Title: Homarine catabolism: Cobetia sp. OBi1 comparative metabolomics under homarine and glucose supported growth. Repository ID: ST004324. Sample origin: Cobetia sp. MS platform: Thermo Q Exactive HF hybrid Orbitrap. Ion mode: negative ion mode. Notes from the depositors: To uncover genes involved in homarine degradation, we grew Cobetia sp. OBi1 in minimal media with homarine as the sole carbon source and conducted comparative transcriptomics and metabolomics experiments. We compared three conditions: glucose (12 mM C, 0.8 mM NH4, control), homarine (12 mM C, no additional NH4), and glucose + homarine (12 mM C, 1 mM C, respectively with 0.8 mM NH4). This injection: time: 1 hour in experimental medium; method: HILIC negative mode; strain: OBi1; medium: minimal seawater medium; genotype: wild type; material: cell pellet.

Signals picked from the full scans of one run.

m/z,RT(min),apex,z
267.072,12.78,1.0e6,-
80.916,12.78,3.3e5,-
208.934,12.78,3.1e5,-
78.918,12.78,2.8e5,-
61.987,12.85,2.0e6,-
134.894,12.85,1.8e6,-
199.805,12.85,1.6e6,-
98.966,12.85,1.0e6,-
267.072,12.85,9.7e5,-
136.891,12.85,5.7e5,-
141.066,12.85,3.3e5,-
482.102,12.87,7.0e5,1
109.040,12.92,7.1e5,1
134.894,12.94,1.3e6,-
141.066,12.94,2.6e5,-
146.045,12.95,1.2e6,-
267.072,12.95,7.8e5,-
61.987,12.97,2.2e6,-
289.033,12.97,4.0e5,1
100.984,13.06,2.8e5,-
61.987,13.08,2.0e6,-
565.048,13.16,4.0e5,-
175.035,13.24,7.5e5,1
132.029,13.24,4.7e5,1
61.987,13.31,1.7e6,-
96.959,13.31,4.1e5,-
100.984,13.31,2.9e5,-
112.998,13.31,2.8e5,-
367.036,13.33,3.4e5,1
200.986,13.42,9.1e5,1
171.991,13.43,1.9e6,-
259.023,13.43,1.1e6,1
96.959,13.45,4.6e5,-
275.089,13.50,2.9e6,1
96.976,13.50,4.4e5,-
109.040,13.52,7.1e5,-
96.959,13.56,6.0e5,-
189.088,13.62,1.1e6,1
109.040,13.64,5.2e5,-
194.905,13.64,2.9e5,-
61.987,13.68,1.4e6,-
116.927,13.72,8.1e5,-
134.894,13.72,3.5e5,-
267.072,13.72,3.0e5,-
205.035,13.75,4.4e5,-
270.926,13.77,3.5e5,-
88.987,13.82,1.7e6,-
93.033,13.82,4.4e5,-
212.075,13.83,6.7e7,1
205.159,13.83,3.1e5,-
140.976,13.85,3.5e6,-
95.983,13.85,1.7e6,-
158.007,13.85,5.6e5,-
95.951,13.85,3.1e5,-
61.995,13.87,1.1e7,-
314.877,13.87,6.9e5,-
114.935,13.87,2.8e5,-
194.927,13.88,1.5e8,1
97.958,13.88,7.5e6,-
292.895,13.88,3.5e6,-
195.926,13.88,2.5e6,-
216.909,13.88,1.8e6,-
97.963,13.88,1.7e6,-
96.712,13.88,9.9e5,-
97.207,13.88,9.9e5,-
505.856,13.88,5.2e5,-
390.862,13.88,4.9e5,-
294.891,13.88,4.6e5,-
61.115,13.88,3.4e5,-
620.850,13.88,2.9e5,-
412.844,13.88,2.8e5,-
314.865,13.88,2.6e5,-
81.952,13.88,2.6e5,-
96.959,13.90,9.4e8,1
84.008,13.90,6.0e5,-
100.959,13.90,4.4e5,-
227.106,13.90,3.4e5,-
106.040,13.92,4.6e6,-
79.956,13.92,2.1e6,-
176.916,13.92,2.0e6,-
109.040,13.92,1.3e6,-
107.035,13.92,1.3e6,-
174.937,13.92,9.5e5,-
176.997,13.92,7.4e5,-
145.051,13.92,6.2e5,-
65.013,13.92,5.5e5,-
68.013,13.92,5.4e5,-
91.029,13.92,5.3e5,-
92.024,13.92,4.6e5,-
448.916,13.92,4.1e5,-
122.035,13.92,3.4e5,-
88.003,13.92,3.3e5,-
98.024,13.92,3.1e5,-
407.889,13.92,2.8e5,-
254.894,13.93,4.0e5,-
61.987,13.97,3.1e6,-
61.001,13.97,8.6e5,-
61.996,13.98,1.2e6,-
105.018,13.98,2.6e5,-
97.009,14.00,7.0e5,-
96.910,14.00,4.6e5,-
61.017,14.00,4.4e5,-
215.074,14.00,3.8e5,-
198.919,14.00,3.2e5,-
96.908,14.02,3.8e5,-
96.977,14.05,4.0e5,-
62.996,14.07,8.3e6,-
132.056,14.10,6.9e5,-
131.035,14.10,3.2e5,-
118.941,14.12,8.6e5,-
61.001,14.13,5.4e5,-
87.044,14.15,3.0e5,-
344.029,14.24,5.2e5,-
246.062,14.28,5.4e5,1
270.926,14.28,2.7e5,-
191.019,14.33,5.7e6,1
111.008,14.33,3.9e5,-
61.987,14.37,1.9e6,-
254.991,14.46,3.8e5,-
95.979,14.47,4.7e5,-
116.927,14.49,2.3e6,-
61.987,14.53,1.6e6,-
100.984,14.53,2.9e5,-
272.883,14.57,2.6e5,-
194.905,14.60,1.1e6,-
109.040,14.64,8.1e5,-
61.987,14.75,1.6e6,-
304.061,14.82,3.2e5,1
96.976,14.84,3.1e5,-
96.976,14.93,2.8e5,-
96.976,15.00,3.0e5,-
96.976,15.11,2.7e5,-
96.959,15.14,1.7e7,-
194.927,15.14,1.8e6,-
61.987,15.14,1.4e6,-
98.955,15.14,7.5e5,-
134.894,15.14,6.0e5,-
98.966,15.14,3.0e5,-
146.045,15.14,2.7e5,-
61.001,15.14,2.6e5,-
100.984,15.21,3.1e5,-
132.056,15.34,4.0e5,-
91.029,15.34,3.5e5,-
96.976,15.39,3.0e5,-
61.987,15.41,1.3e6,-
91.029,15.56,3.7e5,1
91.029,15.65,4.1e5,-
61.987,15.68,1.6e6,-
91.021,15.70,3.4e5,-
100.984,15.70,3.3e5,-
96.976,15.70,2.8e5,-
202.119,15.72,5.7e5,1
96.976,15.88,3.0e5,-
61.987,15.95,1.3e6,-
96.976,16.00,3.0e5,-
91.029,16.09,4.7e5,-
65.013,16.09,3.5e5,-
100.984,16.09,3.4e5,-
109.040,16.23,8.6e5,-
91.029,16.23,4.4e5,-
61.001,16.23,3.4e5,-
61.987,16.29,1.7e6,-
96.976,16.30,2.9e5,-
91.029,16.34,3.8e5,-
61.987,16.41,1.5e6,-
96.976,16.41,2.9e5,-
112.936,16.48,4.9e5,-
100.984,16.53,3.6e5,-
109.040,16.65,7.2e5,-
91.029,16.65,3.6e5,-
96.976,16.65,2.9e5,-
95.979,16.76,4.6e5,-
96.976,16.77,2.8e5,-
109.040,16.79,6.2e5,-
61.987,16.84,1.2e6,-
244.167,16.91,3.1e5,1
156.012,17.01,1.3e7,1
80.964,17.01,1.5e6,-
91.029,17.01,4.6e5,1
210.059,17.01,3.0e5,-
87.044,17.03,2.7e5,-
61.987,17.05,1.7e6,-
132.056,17.06,5.7e5,-
65.013,17.15,3.5e5,-
91.021,17.17,3.0e5,-
136.051,17.17,2.8e5,-
109.040,17.18,9.0e5,-
96.976,17.22,2.9e5,-
61.987,17.32,1.6e6,-
96.976,17.42,2.7e5,-
61.987,17.53,1.4e6,-
96.976,17.56,2.7e5,-
96.976,17.69,2.6e5,-
107.035,17.74,4.9e5,-
61.987,17.97,1.3e6,-
96.976,18.08,2.8e5,-
135.944,18.16,7.8e5,-
137.940,18.16,3.0e5,-
61.987,18.28,1.4e6,-
96.976,18.32,2.8e5,-
132.056,18.37,5.4e5,-
91.029,18.37,4.7e5,-
61.987,18.41,1.3e6,-
96.976,18.62,2.8e5,-
137.940,18.72,2.7e5,-
95.979,18.77,4.3e5,-
91.029,18.79,4.9e5,-
96.976,18.89,2.6e5,-
173.104,18.91,2.9e5,-
183.112,19.03,7.0e5,-
91.029,19.06,4.3e5,-
96.976,19.06,2.9e5,-
61.987,19.15,1.3e6,-
91.029,19.22,4.6e5,-
96.976,19.27,2.7e5,-
61.987,19.32,1.3e6,-
96.976,19.44,2.9e5,-
96.969,19.67,4.3e5,-
128.034,19.67,3.6e5,-
92.024,19.67,3.5e5,-
61.987,19.68,1.2e6,-
91.029,19.77,5.1e5,-
74.993,19.79,2.7e5,-
96.976,19.79,2.6e5,-
61.001,19.81,3.2e5,-
61.987,19.94,1.2e6,-
96.976,19.96,2.8e5,-
92.024,19.98,3.5e5,-
122.035,19.98,2.7e5,-
74.993,20.12,2.8e5,-
122.035,20.21,2.7e5,-
96.976,20.23,2.6e5,-
61.987,20.28,1.2e6,-
96.976,20.30,2.9e5,-
96.969,20.32,4.2e5,-
61.987,20.33,1.2e6,-
136.051,20.37,3.4e5,-
74.993,20.44,2.6e5,-
95.979,20.55,4.1e5,-
96.976,20.55,2.9e5,-
122.035,20.65,4.0e5,-
61.001,20.67,3.1e5,-
61.987,20.69,1.4e6,-
93.033,20.69,3.1e5,-
96.969,20.70,4.1e5,-
96.976,20.70,2.7e5,-
82.029,20.72,3.9e5,1
136.051,20.74,3.9e5,-
74.993,20.74,2.8e5,-
95.024,20.84,3.5e5,-
86.024,20.84,2.8e5,-
96.969,21.15,3.7e5,-
122.035,21.15,3.7e5,-
96.976,21.29,2.7e5,-
80.964,21.38,1.3e6,-
61.987,21.40,1.6e6,-
106.040,21.43,4.4e6,-
83.024,21.43,2.1e6,1
92.024,21.43,5.4e5,-
136.051,21.43,4.6e5,-
122.035,21.43,4.0e5,1
131.035,21.43,3.4e5,-
95.024,21.43,3.4e5,-
97.040,21.43,3.0e5,-
107.024,21.43,2.9e5,-
110.035,21.43,2.7e5,-
81.045,21.43,2.7e5,-
61.987,21.45,1.5e6,-
91.029,21.45,7.8e5,-
148.051,21.45,4.9e5,-
123.055,21.45,2.6e5,-
94.992,21.52,4.6e5,-
96.976,21.52,2.7e5,-
96.976,21.62,2.8e5,-
128.034,21.67,4.1e5,-
74.993,21.71,2.9e5,-
61.987,21.76,1.3e6,-
96.969,21.76,4.3e5,-
122.035,21.76,4.2e5,-
96.976,21.81,2.7e5,-
74.993,21.88,3.0e5,-
122.035,21.91,5.1e5,-
109.040,21.93,1.8e6,1
145.051,21.93,5.6e5,-
136.051,21.93,5.0e5,-
82.029,21.93,4.1e5,-
134.035,21.93,3.8e5,-
86.024,21.93,3.7e5,-
95.024,21.93,3.7e5,-
120.056,21.93,3.4e5,-
105.045,21.93,3.4e5,-
124.051,21.93,2.7e5,-
